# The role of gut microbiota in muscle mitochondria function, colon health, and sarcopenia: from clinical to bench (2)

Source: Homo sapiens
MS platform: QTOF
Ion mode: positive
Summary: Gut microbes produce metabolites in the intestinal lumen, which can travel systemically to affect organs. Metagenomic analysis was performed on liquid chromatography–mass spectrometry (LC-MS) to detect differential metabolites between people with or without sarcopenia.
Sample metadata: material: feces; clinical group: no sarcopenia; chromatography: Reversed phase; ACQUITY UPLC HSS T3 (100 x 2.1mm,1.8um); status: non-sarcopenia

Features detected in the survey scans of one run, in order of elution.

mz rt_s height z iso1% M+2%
281.222 240 3.2e2 - - -
276.063 240 4.5e2 - - -
113.096 240 3.2e2 - - -
175.028 240 3.1e2 - - -
307.165 241 9.8e2 - - -
220.097 241 8.5e2 - - -
202.050 241 7.4e2 - - -
329.147 241 5.7e2 - - -
266.186 241 4.8e2 - - -
196.033 241 3.3e2 - - -
255.121 241 3.0e2 - - -
270.171 241 8.9e2 - - -
425.217 241 4.0e2 - - -
265.105 241 2.8e2 - - -
137.097 241 2.6e2 - - -
355.186 242 1.1e3 - - -
310.163 242 9.8e2 - - -
273.167 242 8.5e2 - - -
377.167 242 4.4e2 - - -
288.180 242 9.2e2 - - -
281.175 243 5.8e2 - - -
383.205 243 3.7e2 - - -
163.112 243 3.3e2 - - -
470.237 243 3.1e2 - - -
111.044 243 2.9e2 - - -
411.236 243 2.8e2 - - -
337.164 243 5.1e2 - - -
308.149 243 5.1e2 - - -
597.326 243 4.7e2 - - -
255.159 244 5.3e2 - - -
97.065 244 2.7e2 - - -
784.487 244 8.4e2 - - -
222.076 244 7.1e2 - - -
176.070 244 5.8e2 - - -
401.262 244 4.7e2 - - -
163.133 244 3.7e2 - - -
206.081 245 1.3e3 - - -
367.186 245 9.2e2 - - -
321.169 245 4.1e2 - - -
278.211 245 1.3e3 - - -
361.248 245 9.2e2 - - -
244.028 245 9.0e2 - - -
327.264 245 6.8e2 - - -
308.222 245 5.7e2 - - -
350.234 245 5.0e2 - - -
389.168 245 4.9e2 - - -
160.076 245 4.3e2 - - -
285.054 245 3.7e2 - - -
361.168 245 2.9e2 - - -
77.039 246 3.3e2 - - -
369.201 246 7.0e2 - - -
391.183 246 5.9e2 - - -
339.180 246 4.5e2 - - -
392.133 246 4.2e2 - - -
397.089 246 4.2e2 - - -
381.187 246 3.7e2 - - -
309.130 247 4.0e2 - - -
267.158 247 3.6e2 - - -
193.123 247 2.7e2 - - -
109.101 247 7.7e2 - - -
542.271 247 5.3e2 - - -
328.190 247 4.4e2 - - -
295.152 248 9.0e2 - - -
375.130 248 7.2e2 - - -
828.514 248 6.1e2 - - -
136.075 248 5.1e2 - - -
464.194 248 3.6e2 - - -
111.044 248 3.2e2 - - -
285.130 249 3.0e2 - - -
253.105 249 5.3e2 - - -
383.213 250 7.4e2 - - -
258.134 250 4.4e2 - - -
404.170 250 1.3e3 - - -
284.196 250 5.9e2 - - -
187.065 250 5.2e2 - - -
104.993 250 3.5e2 - - -
313.163 250 3.2e2 - - -
394.258 250 9.8e2 - - -
297.168 250 5.8e2 - - -
165.090 251 3.4e2 - - -
355.175 251 2.9e2 - - -
107.049 251 2.5e2 - - -
445.288 252 5.0e2 - - -
360.144 252 3.5e2 - - -
141.091 252 3.1e2 - - -
219.138 252 2.9e2 - - -
237.148 252 8.0e2 - - -
253.143 252 7.8e2 - - -
384.226 252 5.4e2 - - -
140.107 252 5.3e2 - - -
325.200 252 3.3e2 - - -
193.122 252 3.3e2 - - -
151.075 252 3.2e2 - - -
153.091 252 2.7e2 - - -
401.287 253 5.6e2 - - -
97.065 253 3.8e2 - - -
309.174 253 3.8e2 - - -
81.033 253 3.2e2 - - -
235.132 253 5.4e2 - - -
213.149 253 3.1e2 - - -
